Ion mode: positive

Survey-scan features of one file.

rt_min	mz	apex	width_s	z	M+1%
3.68	186.959	3.2e1	12	-	-
3.68	145.933	1.6e1	6	-	-
3.68	445.235	1.4e1	3	-	-
3.68	114.970	1.1e1	8	-	-
3.70	147.044	1.8e1	4	-	-
3.71	743.200	5.2e1	5	-	-
3.71	622.211	2.1e1	2	-	-
3.73	437.202	3.3e1	2	-	-
3.75	407.172	1.3e1	4	-	-
3.75	112.016	1.1e1	6	-	-
3.76	141.960	3.5e1	18	-	-
3.77	128.953	5.1e1	25	-	-
3.77	182.987	1.0e1	5	-	-
3.80	675.082	2.5e1	4	1	56
3.80	724.048	2.0e1	4	-	-
3.80	1186.296	1.8e1	3	-	-
3.81	338.545	4.5e1	8	-	-
3.81	293.121	3.4e1	2	-	-
3.81	1773.424	3.3e1	3	1	109
3.81	1219.238	2.3e1	3	-	-
3.81	1798.372	1.8e1	3	-	-
3.81	1159.265	1.0e1	2	-	-
3.81	924.135	1.8e1	6	2	139
3.81	611.123	1.8e1	3	-	-
3.81	684.083	1.6e1	3	-	-
3.81	318.198	1.6e1	3	-	-
3.82	407.166	2.6e1	6	-	-
3.82	318.035	1.9e1	6	-	-
3.82	1214.725	1.3e1	3	-	-
3.82	547.578	1.1e1	5	-	-
3.82	317.529	1.0e1	4	-	-
3.84	156.970	1.1e1	5	-	-
3.86	339.543	1.6e1	4	-	-
3.86	338.047	1.1e1	4	-	-
3.87	409.184	5.4e1	3	-	-
3.87	678.072	1.1e1	4	-	-
3.88	186.959	2.1e1	5	-	-
3.89	592.116	3.9e1	2	-	-
3.89	601.100	2.5e1	3	-	-
3.90	115.964	1.1e1	7	-	-
3.92	463.182	3.9e1	4	-	-
3.92	669.086	1.8e1	4	-	-
3.92	1277.252	5.2e1	3	1	47
3.92	663.075	1.8e1	4	-	-
3.92	1306.226	1.4e1	4	-	-
3.93	627.159	4.4e1	2	-	-
3.93	546.044	1.4e1	3	-	-
3.93	483.138	1.1e1	3	-	-
3.94	447.095	3.6e1	2	-	-
3.94	333.040	2.5e1	2	2	60
3.94	625.151	2.0e1	3	-	-
3.95	159.966	1.4e1	7	-	-
3.96	787.210	5.1e1	3	-	-
3.97	640.275	2.2e1	4	-	-
3.97	111.020	3.4e1	11	-	-
3.99	171.995	1.0e1	10	-	-
4.00	186.960	3.2e1	7	-	-
4.01	337.057	4.7e1	4	-	-
4.03	357.110	1.7e1	4	-	-
4.03	112.013	1.1e1	3	-	-
4.03	653.307	4.2e1	2	-	-
4.03	272.115	1.9e1	3	-	-
4.05	667.088	2.9e1	4	-	-
4.05	331.055	1.1e1	5	-	-
4.06	591.609	5.3e1	3	-	-
4.06	603.112	2.7e1	4	-	-
4.07	1715.459	3.4e1	3	1	74
4.07	669.088	1.0e1	2	-	-
4.08	1520.270	4.5e1	3	-	-
4.08	959.139	4.3e1	4	-	-
4.08	330.549	3.2e1	4	-	-
4.08	731.050	4.5e1	3	-	-
4.08	925.211	4.5e1	2	-	-
4.08	479.035	3.1e1	4	-	-
4.08	728.220	2.6e1	4	-	-
4.12	841.082	1.7e1	3	-	-
4.12	111.986	1.4e1	23	-	-
4.13	582.162	1.5e1	5	-	-
4.13	465.107	1.5e1	3	-	-
4.14	481.098	2.0e1	4	-	-
4.14	111.980	1.4e1	4	-	-
4.14	110.017	1.3e1	8	-	-
4.14	599.618	1.1e1	3	-	-
4.15	664.060	4.5e1	2	-	-
4.15	695.632	3.3e1	4	-	-
4.15	665.072	2.2e1	6	-	-
4.16	1151.280	4.8e1	4	-	-
4.16	770.157	1.5e1	3	-	-
4.16	708.089	1.1e1	6	-	-
4.16	956.128	1.0e1	2	-	-
4.17	1183.206	5.5e1	2	-	-
4.17	1182.223	4.8e1	3	-	-
4.17	619.075	4.5e1	4	1	47
4.17	1129.295	3.5e1	3	-	-
4.17	310.037	2.3e1	5	-	-
4.17	837.166	1.5e1	4	-	-
4.18	569.152	3.6e1	5	-	-
4.18	592.111	2.9e1	4	-	-
4.18	445.119	2.0e1	5	-	-
4.18	112.016	1.2e1	7	-	-
4.19	141.958	3.3e1	7	-	-
4.19	112.958	1.4e1	4	-	-
4.20	594.139	1.4e1	3	-	-
4.21	182.983	1.1e1	4	-	-
4.22	634.227	5.1e1	3	-	-
4.22	577.165	1.8e1	3	-	-
4.24	111.019	3.8e1	26	-	-
4.24	177.053	1.4e1	3	-	-
4.24	330.241	1.7e1	3	-	-
4.24	169.978	1.0e1	14	-	-
4.26	237.189	4.8e1	3	-	-
4.26	115.971	1.4e1	4	-	-
4.28	648.581	2.8e1	3	-	-
4.29	529.044	3.3e1	3	-	-
4.29	1837.394	3.0e1	3	-	-
4.29	594.635	2.7e1	4	-	-
4.29	647.088	2.0e1	3	-	-
4.29	563.213	1.5e1	4	-	-
4.30	594.148	3.9e1	4	-	-
4.30	633.125	2.3e1	5	-	-
4.30	171.993	1.1e1	8	-	-
4.31	612.165	1.6e1	4	-	-
4.31	536.237	1.5e1	3	-	-
4.32	613.167	1.1e1	6	-	-
4.32	114.967	1.1e1	7	-	-
4.35	593.153	3.2e1	7	-	-
4.35	535.147	2.3e1	2	-	-
4.35	818.212	1.0e1	4	-	-
4.36	159.966	1.1e1	17	-	-
4.37	145.932	1.5e1	5	-	-
4.38	105.033	3.0e1	2	-	-
4.38	235.183	3.0e1	4	-	-
4.39	179.071	5.4e1	4	-	-
4.39	365.144	1.4e1	3	-	-
4.40	597.182	4.1e1	4	-	-
4.40	525.285	2.1e1	3	-	-
4.41	771.205	4.6e1	4	-	-
4.41	814.142	2.0e1	3	-	-
4.41	110.019	1.1e1	5	-	-
4.41	799.163	1.0e1	5	-	-
4.41	664.072	3.4e1	4	1	65
4.41	421.066	2.2e1	3	-	-
4.42	1272.320	4.2e1	2	-	-
4.42	789.983	2.9e1	4	-	-
4.42	663.119	1.8e1	5	-	-
4.42	825.155	1.1e1	3	-	-
4.43	786.191	4.5e1	2	-	-
4.43	803.199	2.6e1	4	-	-
4.43	802.189	2.4e1	3	-	-
4.43	340.051	2.2e1	3	-	-
4.43	177.057	2.0e1	5	-	-
4.44	559.057	2.1e1	3	-	-
4.46	579.175	3.5e1	5	-	-
4.47	186.954	3.7e1	6	-	-
4.47	804.423	1.6e1	4	-	-
4.49	141.962	3.8e1	24	-	-
4.49	496.221	2.5e1	3	-	-
4.49	736.739	2.4e1	5	3	108
4.49	612.164	2.4e1	10	-	-
4.49	346.237	1.8e1	3	-	-
4.49	110.015	1.2e1	3	-	-
4.50	111.984	2.2e1	8	-	-
4.51	112.958	1.1e1	7	-	-
4.52	169.977	1.3e1	7	-	-
4.52	611.153	4.1e1	7	-	-
4.52	577.159	2.9e1	8	-	-
4.53	128.952	5.3e1	45	-	-
4.54	565.152	3.8e1	4	-	-
4.54	715.132	3.3e1	4	-	-
4.54	579.167	2.5e1	3	-	-
4.54	111.980	1.4e1	6	-	-
4.54	114.972	1.4e1	10	-	-
4.54	701.136	1.3e1	4	-	-
4.55	279.173	5.6e1	3	-	-
4.55	111.021	3.1e1	10	-	-
4.55	112.015	1.7e1	6	-	-
4.56	564.355	2.3e1	3	-	-
4.56	435.116	2.0e1	3	-	-
4.57	593.158	4.6e1	5	-	-
4.58	755.183	5.4e1	4	-	-
4.58	579.179	2.6e1	3	-	-
4.58	649.087	1.1e1	3	-	-
4.58	799.154	1.0e1	3	-	-
4.59	840.121	4.7e1	2	-	-
4.59	786.197	3.6e1	4	-	-
4.59	825.131	2.4e1	4	-	-
4.59	771.183	2.0e1	4	-	-
4.60	785.190	4.4e1	3	-	-
4.60	678.085	1.4e1	5	-	-
4.60	171.991	1.1e1	5	-	-
4.60	843.103	1.0e1	3	-	-
4.61	145.933	1.5e1	2	-	-
4.62	115.966	1.6e1	28	-	-
4.63	154.990	1.8e1	6	-	-
4.63	169.979	1.1e1	6	-	-
4.64	577.155	4.7e1	7	1	37
4.64	611.167	3.5e1	9	1	34
4.64	114.969	1.6e1	7	-	-
4.65	594.162	4.6e1	3	-	-
4.65	193.088	1.4e1	4	-	-
